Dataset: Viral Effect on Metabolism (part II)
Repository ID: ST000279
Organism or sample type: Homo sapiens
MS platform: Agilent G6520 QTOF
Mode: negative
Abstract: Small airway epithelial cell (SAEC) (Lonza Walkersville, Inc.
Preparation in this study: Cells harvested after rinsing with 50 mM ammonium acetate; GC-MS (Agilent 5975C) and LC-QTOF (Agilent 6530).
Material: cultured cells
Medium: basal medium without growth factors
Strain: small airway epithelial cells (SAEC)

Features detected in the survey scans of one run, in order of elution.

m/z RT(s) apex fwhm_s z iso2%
625.388 585 1.2e3 58 - -
377.189 586 1.4e3 27 - -
538.309 587 1.1e3 11 - -
447.272 588 2.4e3 107 - -
289.077 588 2.3e3 13 - -
269.247 588 1.7e3 84 - -
304.169 588 1.6e3 112 - -
463.283 588 1.4e3 33 - -
330.985 589 2.0e3 12 - -
204.915 589 2.0e3 8 - -
263.104 589 1.8e3 26 - -
334.142 589 1.7e3 10 - -
321.209 589 1.5e3 62 - -
498.265 589 1.2e3 44 - -
232.924 591 1.7e3 37 - -
474.273 591 1.5e3 7 - -
488.274 591 1.2e3 11 - -
265.029 592 1.6e3 33 - -
391.234 592 1.6e3 18 - -
277.050 592 1.5e3 28 - -
438.092 592 1.4e3 10 - -
514.286 592 1.3e3 27 - -
488.261 592 1.2e3 18 - -
538.320 592 1.2e3 24 - -
248.052 593 2.2e3 95 - -
531.281 593 1.3e3 60 - -
591.337 593 1.3e3 58 - -
263.046 594 2.0e3 77 - -
317.094 594 1.8e3 112 - -
495.282 594 1.5e3 12 - -
441.110 594 1.3e3 23 - -
501.277 594 1.1e3 26 - -
289.115 595 1.3e3 8 - -
157.031 595 1.1e3 148 - -
369.101 596 1.3e3 34 - -
195.039 596 1.3e3 12 - -
294.984 596 1.3e3 9 - -
408.276 596 1.1e3 49 - -
327.018 597 1.7e3 33 - -
511.304 597 1.3e3 26 - -
663.361 597 1.2e3 14 - -
217.008 599 1.2e3 6 - -
446.275 600 1.3e3 8 - -
503.273 600 1.2e3 22 - -
305.034 600 1.2e3 15 - -
431.180 600 1.2e3 13 - -
420.244 600 1.1e3 4 - -
497.279 601 1.5e3 34 - -
312.992 601 1.1e3 10 - -
156.952 602 2.1e3 56 - -
435.275 602 1.7e3 25 - -
156.988 602 1.2e3 42 - -
265.028 602 1.2e3 6 - -
500.264 602 1.2e3 21 - -
780.028 603 1.3e3 742 - -
486.258 603 1.1e3 15 - -
515.287 604 1.5e3 75 - -
474.262 604 1.4e3 9 - -
275.051 604 1.4e3 23 - -
316.063 604 1.3e3 176 - -
488.263 604 1.1e3 10 - -
254.959 605 1.5e3 31 - -
635.360 605 1.3e3 20 - -
503.280 605 1.1e3 7 - -
307.017 606 1.6e3 31 - -
383.121 606 1.3e3 19 - -
344.995 606 1.3e3 24 - -
499.280 608 1.1e3 18 - -
221.031 609 1.4e3 11 - -
474.269 609 1.4e3 17 - -
183.008 611 1.4e3 105 - -
228.931 611 1.4e3 6 - -
267.146 611 1.3e3 43 - -
881.020 611 1.3e3 90 - -
195.039 611 1.3e3 11 - -
178.044 611 1.2e3 35 - -
287.223 612 1.5e3 73 - -
388.138 613 2.0e3 10 - -
517.284 613 1.5e3 40 - -
488.274 613 1.3e3 15 - -
254.962 614 1.4e3 8 - -
476.301 614 1.1e3 7 - -
494.291 615 1.4e3 35 - -
116.998 615 1.4e3 9 - -
277.042 615 1.3e3 11 - -
294.181 615 1.2e3 27 - -
590.353 615 1.1e3 18 - -
235.044 616 1.7e3 10 - -
430.249 616 1.2e3 33 - -
244.986 616 1.1e3 18 - -
463.289 617 1.8e3 14 - -
495.282 617 1.4e3 19 - -
419.240 618 1.2e3 43 - -
156.987 618 1.2e3 17 - -
599.379 620 1.4e3 13 - -
221.028 620 1.3e3 28 - -
469.262 620 1.1e3 16 - -
473.280 621 2.2e3 26 - -
271.026 621 2.1e3 14 - -
194.987 621 1.5e3 11 - -
235.000 621 1.5e3 70 - -
101.023 621 1.4e3 22 - -
254.026 621 1.3e3 38 - -
383.123 621 1.3e3 7 - -
444.250 621 1.2e3 17 - -
476.309 621 1.2e3 15 - -
494.298 622 1.7e3 6 - -
198.967 622 1.4e3 73 - -
132.013 622 1.4e3 114 - -
223.043 622 1.3e3 9 - -
505.267 623 1.1e3 6 - -
341.033 624 1.3e3 8 - -
217.006 624 1.3e3 23 - -
460.287 624 1.1e3 11 - -
176.932 625 1.2e3 12 - -
529.282 626 1.7e3 68 - -
486.254 626 1.3e3 22 - -
135.030 626 1.1e3 11 - -
497.278 627 1.8e3 58 - -
165.023 628 1.8e3 85 - -
254.960 628 1.6e3 67 - -
487.282 629 2.3e3 100 - -
513.283 629 1.6e3 88 - -
500.259 630 1.3e3 20 - -
420.246 630 1.2e3 47 - -
517.279 631 1.7e3 18 1 -
116.998 631 1.4e3 9 - -
228.932 632 1.5e3 78 - -
347.214 632 1.2e3 27 - -
327.016 633 1.6e3 32 - -
163.023 633 1.1e3 7 - -
441.106 634 1.3e3 25 - -
138.020 634 1.2e3 74 - -
515.292 635 1.7e3 25 - -
462.280 635 1.6e3 24 - -
492.289 635 1.4e3 11 - -
262.075 636 2.4e3 136 - -
325.187 636 2.4e3 35 - -
939.999 636 2.3e3 8 - -
337.230 636 2.1e3 28 - -
347.013 636 1.6e3 12 - -
501.265 636 1.5e3 15 - -
339.196 636 1.5e3 8 - -
503.277 636 1.4e3 16 - -
538.326 636 1.1e3 18 - -
235.045 637 1.5e3 14 - -
156.988 637 1.4e3 41 - -
244.906 637 1.2e3 77 - -
647.371 637 1.1e3 22 - -
527.285 637 1.1e3 19 - -
134.974 638 2.2e3 143 - -
235.109 638 1.2e3 81 - -
304.172 639 1.7e3 9 - -
275.053 639 1.6e3 14 - -
377.189 639 1.4e3 27 - -
503.271 639 1.3e3 18 - -
263.103 640 1.8e3 34 - -
307.018 640 1.3e3 22 - -
388.815 640 1.1e3 159 - -
287.101 641 1.4e3 57 - -
530.287 641 1.1e3 19 - -
472.250 642 2.2e3 19 - -
294.904 643 1.4e3 74 - -
195.039 643 1.2e3 23 - -
294.180 643 1.1e3 42 - -
365.243 644 1.4e3 7 - -
310.878 644 1.2e3 29 - -
663.360 645 1.8e3 25 - -
486.259 645 1.3e3 8 - -
540.306 645 1.1e3 24 - -
503.276 646 1.6e3 7 - -
516.281 646 1.4e3 22 - -
501.276 646 1.3e3 33 - -
192.070 647 2.4e3 774 - -
514.283 647 1.4e3 9 - -
142.020 647 1.4e3 46 - -
445.250 647 1.3e3 17 - -
500.255 647 1.2e3 8 - -
267.144 647 1.2e3 26 - -
235.046 648 1.3e3 7 - -
530.283 648 1.3e3 7 - -
352.857 649 1.3e3 37 - -
391.241 650 1.8e3 51 - -
455.118 650 1.1e3 15 - -
194.057 651 1.6e3 119 - -
327.020 651 1.4e3 5 - -
176.929 651 1.3e3 115 - -
592.331 651 1.3e3 31 - -
511.310 652 1.9e3 48 - -
495.276 652 1.5e3 47 - -
287.221 652 1.2e3 18 - -
132.999 653 1.6e3 14 - -
392.243 653 1.1e3 7 - -
165.028 654 1.7e3 14 - -
590.345 654 1.1e3 42 - -
98.953 655 2.1e3 145 - -
174.957 655 2.0e3 85 - -
276.051 655 1.7e3 104 - -
476.309 655 1.6e3 18 - -
503.283 655 1.5e3 6 - -
908.053 655 1.1e3 596 - -
369.096 656 1.2e3 17 - -
435.278 657 2.0e3 40 - -
530.291 657 1.2e3 12 - -
490.290 657 1.2e3 24 - -
474.265 658 1.9e3 38 - -
537.333 659 1.2e3 7 - -
471.261 660 1.6e3 61 - -
287.224 660 1.4e3 20 - -
665.337 660 1.4e3 38 - -
365.241 660 1.4e3 12 - -
609.353 661 1.6e3 10 - -
419.235 662 1.3e3 20 - -
539.311 662 1.1e3 28 - -
263.043 663 1.6e3 15 - -
94.981 664 1.9e3 65 - -
263.047 664 1.7e3 19 - -
543.297 664 1.3e3 71 - -
545.296 664 1.1e3 27 - -
486.253 665 1.6e3 40 - -
263.104 665 1.6e3 22 - -
621.354 665 1.4e3 57 - -
269.247 665 1.3e3 30 - -
261.057 666 1.9e3 78 - -
476.310 666 1.5e3 4 - -
537.324 666 1.2e3 20 - -
337.229 667 2.0e3 28 - -
488.270 667 1.7e3 50 - -
297.073 667 1.4e3 8 - -
565.328 667 1.2e3 22 - -
491.283 667 1.1e3 23 - -
415.260 669 1.3e3 81 - -
475.294 670 2.2e3 11 - -
462.272 670 1.5e3 10 - -
476.315 670 1.5e3 4 - -
492.291 670 1.1e3 15 - -
457.286 671 1.5e3 36 - -
502.252 672 2.1e3 56 - -
446.266 672 1.6e3 71 - -
195.042 672 1.5e3 20 - -
250.036 672 1.2e3 16 - -
516.283 673 1.7e3 16 - -
194.983 673 1.4e3 55 - -
431.178 673 1.3e3 14 - -
773.465 673 1.3e3 75 - -
429.263 674 1.1e3 20 - -
435.279 675 2.2e3 16 - -
337.232 675 1.8e3 31 - -
347.088 675 1.6e3 92 - -
220.887 675 1.4e3 95 - -
499.277 675 1.4e3 15 - -
688.387 675 1.3e3 88 - -
539.306 675 1.2e3 14 - -
463.290 676 2.2e3 16 - -
446.260 676 1.4e3 10 - -
196.995 677 2.0e3 61 - -
474.265 677 1.9e3 14 - -
486.254 677 1.8e3 73 - -
531.284 677 1.5e3 38 - -
583.351 677 1.5e3 43 - -
415.267 677 1.3e3 13 - -
420.251 677 1.3e3 40 - -
463.286 678 2.3e3 19 1 -
361.190 678 1.5e3 126 - -
372.128 678 1.2e3 18 - -
112.986 678 1.2e3 40 - -
344.996 678 1.1e3 30 - -
460.293 679 1.6e3 11 - -
486.258 679 1.6e3 21 - -
263.101 679 1.4e3 9 - -
538.324 679 1.3e3 26 - -
287.101 679 1.2e3 15 - -
325.189 679 1.2e3 53 - -
210.917 679 1.2e3 31 - -
233.002 680 1.9e3 5 - -
500.262 681 1.4e3 37 - -
174.956 682 1.8e3 28 - -
457.283 682 1.3e3 26 - -
983.991 682 1.2e3 14 - -
498.270 682 1.2e3 40 - -
369.096 682 1.1e3 20 - -
275.053 682 1.1e3 15 - -
462.277 683 1.6e3 43 - -
647.369 684 1.3e3 6 - -
248.051 685 1.9e3 33 - -
583.358 685 1.7e3 12 - -
323.196 685 1.1e3 9 - -
307.014 686 1.4e3 7 - -
471.262 687 1.7e3 11 - -
462.273 687 1.4e3 6 - -
556.318 687 1.2e3 26 - -
528.273 687 1.1e3 16 - -
518.281 688 1.3e3 11 - -
116.999 688 1.2e3 9 - -
491.288 688 1.2e3 15 - -
468.262 688 1.1e3 14 - -
621.358 689 1.5e3 24 - -
590.350 689 1.1e3 34 - -
490.295 690 1.6e3 17 - -
647.364 690 1.3e3 125 - -
383.122 690 1.1e3 14 - -
664.352 691 1.5e3 22 - -
446.261 692 1.6e3 18 - -
263.047 692 1.5e3 12 - -
388.133 693 2.2e3 224 - -
494.290 693 1.8e3 48 - -
317.095 693 1.5e3 38 - -
756.457 693 1.2e3 238 - -
456.256 693 1.1e3 22 - -
431.179 694 1.3e3 15 - -
321.207 694 1.2e3 24 - -
263.101 695 1.7e3 7 - -
501.274 695 1.5e3 11 - -
430.244 695 1.4e3 17 - -
337.232 695 1.3e3 19 - -
530.299 695 1.3e3 11 - -
444.247 696 1.8e3 48 - -
156.986 696 1.5e3 57 - -
420.249 696 1.3e3 7 - -
287.043 696 1.1e3 12 - -
327.017 697 1.8e3 113 - -
531.290 697 1.7e3 33 - -
119.136 697 1.1e3 15 - -
390.131 697 1.1e3 19 - -
661.370 698 2.1e3 204 - -
490.287 698 1.5e3 14 - -
516.279 698 1.5e3 15 - -
397.142 698 1.3e3 59 - -
195.048 699 2.1e3 14 - -
450.302 699 1.4e3 34 - -
419.242 699 1.3e3 5 - -
519.291 699 1.2e3 24 - -
441.106 699 1.1e3 84 - -
337.227 700 1.5e3 9 - -
476.323 701 2.2e3 17 - -
603.347 701 1.6e3 243 - -
665.338 701 1.6e3 152 1 -
492.291 701 1.2e3 16 - -
377.195 701 1.1e3 15 - -
537.333 702 1.6e3 38 - -
156.989 702 1.3e3 8 - -
267.147 702 1.1e3 37 - -
511.312 703 2.2e3 131 - -
217.004 703 1.7e3 131 - -
621.354 703 1.7e3 195 - -
468.253 703 1.4e3 31 - -
235.110 704 1.4e3 51 - -
317.095 705 1.3e3 14 - -
528.278 705 1.2e3 43 - -
230.991 706 2.2e3 15 - -
174.960 706 1.8e3 13 - -
545.297 706 1.3e3 8 - -
307.018 706 1.2e3 28 - -
539.307 706 1.2e3 12 - -
610.346 706 1.1e3 13 - -
217.101 706 1.1e3 30 - -
609.361 707 2.0e3 17 - -
543.297 707 1.5e3 65 - -
377.189 707 1.3e3 32 - -
306.155 707 1.2e3 31 - -
464.282 708 1.1e3 15 - -
650.423 709 1.3e3 8 - -
590.354 709 1.2e3 9 - -
321.209 710 1.3e3 8 - -
235.110 710 1.2e3 5 - -
457.287 711 1.7e3 93 - -
531.286 711 1.4e3 10 - -
530.292 712 1.4e3 37 - -
277.056 712 1.4e3 11 - -
457.280 712 1.4e3 9 - -
431.177 712 1.3e3 13 - -
309.082 713 1.2e3 31 - -
502.346 713 1.1e3 9 - -
501.271 714 1.7e3 68 - -
468.262 714 1.2e3 10 - -
419.240 714 1.2e3 10 - -
516.287 715 1.6e3 25 - -
498.265 715 1.2e3 27 - -
165.022 716 1.9e3 58 - -
116.999 716 1.3e3 27 - -
277.051 716 1.3e3 8 - -
261.127 717 1.9e3 201 - -
477.306 717 1.3e3 11 - -
194.987 717 1.1e3 17 - -
248.049 718 1.8e3 20 - -
495.279 718 1.5e3 51 - -
450.302 718 1.5e3 13 - -
500.264 718 1.5e3 36 - -
556.320 718 1.4e3 17 - -
624.397 718 1.3e3 21 - -
337.228 719 1.4e3 36 - -
539.305 719 1.1e3 20 - -
406.246 720 1.3e3 84 - -
276.049 720 1.3e3 10 - -
361.187 720 1.2e3 15 - -
663.353 721 2.4e3 84 - -
365.110 721 2.1e3 270 - -
474.265 721 2.1e3 36 - -
269.248 721 1.4e3 21 - -
287.228 722 1.4e3 16 - -
